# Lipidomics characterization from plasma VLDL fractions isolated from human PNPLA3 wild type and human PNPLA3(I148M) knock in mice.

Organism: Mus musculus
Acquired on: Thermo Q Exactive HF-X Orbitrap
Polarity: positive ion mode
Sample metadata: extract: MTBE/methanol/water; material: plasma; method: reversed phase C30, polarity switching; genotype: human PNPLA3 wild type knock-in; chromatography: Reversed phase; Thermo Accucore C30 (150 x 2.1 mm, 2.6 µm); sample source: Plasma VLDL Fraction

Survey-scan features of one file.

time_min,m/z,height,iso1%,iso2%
25.39,357.1881,3.1e5,-,-
25.39,267.1566,3.1e5,-,-
25.39,363.2502,3.0e5,-,-
25.39,407.2154,2.9e5,-,-
25.39,349.1605,2.8e5,-,-
25.39,204.9572,2.7e5,-,-
25.39,266.1611,2.7e5,-,-
25.39,469.2520,2.7e5,-,-
25.39,333.1660,2.7e5,-,-
25.39,232.1204,2.7e5,-,-
25.39,383.2154,2.7e5,-,-
25.39,308.1828,2.6e5,-,-
25.39,459.2314,2.6e5,-,-
25.39,305.1969,2.5e5,-,-
25.39,327.2137,2.5e5,-,-
25.39,263.2231,2.4e5,-,-
25.39,276.2185,2.4e5,-,-
25.39,373.9632,2.3e5,-,-
25.39,303.1928,2.2e5,-,-
25.39,317.1937,2.2e5,-,-
25.39,417.3339,2.1e5,-,-
25.39,283.0802,1.9e5,-,-
25.39,373.3073,1.9e5,-,-
25.39,409.1941,1.7e5,-,-
25.39,362.1928,1.7e5,-,-
25.40,265.2135,1.1e6,-,-
25.40,246.1014,9.4e5,-,-
25.40,269.1720,7.1e5,-,-
25.40,249.1548,7.1e5,-,-
25.40,283.1875,6.7e5,-,-
25.40,425.2259,4.7e5,-,-
25.40,222.1351,4.7e5,-,-
25.40,409.2310,4.2e5,-,-
25.40,333.2032,4.1e5,-,-
25.40,321.2397,3.9e5,-,-
25.40,233.1397,3.9e5,-,-
25.40,368.2036,3.5e5,-,-
25.40,363.2139,3.5e5,-,-
25.40,348.1775,3.3e5,-,-
25.40,421.2306,3.2e5,-,-
